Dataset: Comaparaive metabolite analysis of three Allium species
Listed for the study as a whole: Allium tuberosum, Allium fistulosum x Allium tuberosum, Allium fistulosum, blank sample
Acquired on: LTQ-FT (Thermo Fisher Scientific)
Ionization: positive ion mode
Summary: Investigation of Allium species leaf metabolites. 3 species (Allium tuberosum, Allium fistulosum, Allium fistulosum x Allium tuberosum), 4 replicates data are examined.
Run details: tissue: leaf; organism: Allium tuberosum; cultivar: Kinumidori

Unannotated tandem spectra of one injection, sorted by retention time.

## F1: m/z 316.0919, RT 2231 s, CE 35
153.163 (0.117)  186.075 (0.326)  196.917 (0.205)  228.072 (0.132)  237.833 (0.118)  243.146 (0.146)  256.056 (0.303)  260.998 (1.000)  270.867 (0.137)  272.234 (0.148)
272.931 (0.474)  274.789 (0.336)  275.908 (0.161)  281.165 (0.129)  286.246 (0.160)  287.750 (0.232)  293.102 (0.118)  296.329 (0.181)  297.170 (0.394)  298.153 (0.625)
299.876 (0.135)  301.256 (0.181)

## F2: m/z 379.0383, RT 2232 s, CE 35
310.002 (0.359)  310.983 (1.000)

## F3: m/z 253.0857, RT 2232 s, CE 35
90.969 (0.015)  103.048 (0.013)  123.077 (0.018)  129.115 (0.122)  147.085 (0.042)  151.044 (1.000)  152.174 (0.021)  153.141 (0.036)  159.158 (0.012)  167.198 (0.051)
168.999 (0.025)  170.128 (0.014)  179.073 (0.043)  181.125 (0.018)  183.086 (0.018)  208.221 (0.033)  211.986 (0.092)  225.197 (0.135)  235.118 (0.139)  238.204 (0.085)
239.092 (0.049)  244.086 (0.088)

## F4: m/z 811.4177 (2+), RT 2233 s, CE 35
666.104 (0.184)  679.792 (0.407)  680.506 (0.455)  722.676 (0.177)  728.179 (0.073)  736.291 (0.796)  737.039 (1.000)  737.891 (0.067)  780.205 (0.041)  787.931 (0.181)
788.662 (0.135)  793.224 (0.127)  794.020 (0.082)  801.731 (0.069)  994.336 (0.049)  1065.558 (0.147)  1066.527 (0.064)  1164.563 (0.239)  1165.563 (0.172)  1166.568 (0.054)
1221.553 (0.096)  1222.656 (0.047)

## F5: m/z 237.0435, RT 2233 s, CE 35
86.114 (1.000)  87.086 (0.585)  166.190 (0.112)  167.183 (0.013)

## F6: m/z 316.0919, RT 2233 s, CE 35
121.050 (0.085)  149.104 (0.089)  150.917 (0.157)  212.168 (0.123)  242.993 (0.229)  255.188 (0.239)  257.195 (0.153)  259.079 (0.169)  260.942 (0.777)  273.029 (0.662)
274.171 (0.199)  278.977 (0.281)  283.135 (0.210)  287.260 (0.174)  288.136 (0.404)  288.877 (0.154)  291.951 (0.149)  297.310 (0.634)  298.234 (1.000)  302.765 (0.235)
306.769 (0.226)  308.139 (0.192)

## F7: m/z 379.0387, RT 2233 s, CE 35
310.009 (0.314)  310.985 (1.000)

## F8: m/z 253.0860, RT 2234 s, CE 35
93.071 (0.017)  103.133 (0.032)  129.044 (0.116)  151.008 (1.000)  152.157 (0.053)  154.972 (0.033)  165.201 (0.020)  166.922 (0.062)  185.124 (0.068)  197.209 (0.061)
208.023 (0.032)  209.067 (0.024)  211.214 (0.034)  211.930 (0.046)  216.839 (0.048)  223.121 (0.018)  225.082 (0.116)  235.161 (0.128)  238.133 (0.303)  239.081 (0.130)
243.877 (0.028)  245.167 (0.058)

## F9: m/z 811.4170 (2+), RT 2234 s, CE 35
665.820 (0.090)  666.540 (0.086)  680.079 (0.453)  681.000 (0.108)  722.734 (0.130)  723.572 (0.033)  727.781 (0.042)  736.613 (1.000)  737.616 (0.152)  788.110 (0.176)
789.009 (0.051)  793.145 (0.072)  794.097 (0.042)  801.798 (0.051)  994.414 (0.044)  1065.500 (0.072)  1066.458 (0.059)  1164.617 (0.194)  1165.663 (0.102)  1166.642 (0.040)
1221.581 (0.050)  1222.628 (0.042)

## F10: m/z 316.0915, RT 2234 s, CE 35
176.182 (0.081)  181.911 (0.096)  207.188 (0.125)  210.262 (0.179)  222.874 (0.171)  251.259 (0.086)  255.243 (0.114)  259.139 (0.277)  260.910 (1.000)  268.848 (0.315)
270.758 (0.182)  273.106 (0.451)  274.063 (0.215)  279.093 (0.304)  283.792 (0.226)  288.137 (0.145)  297.084 (0.349)  298.218 (0.462)  301.347 (0.107)  302.144 (0.107)
306.873 (0.346)  308.172 (0.116)

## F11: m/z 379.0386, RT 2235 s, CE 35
309.968 (0.314)  310.992 (1.000)

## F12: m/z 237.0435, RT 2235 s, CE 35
86.083 (1.000)  87.115 (0.651)  151.130 (0.011)  166.103 (0.122)  167.097 (0.011)
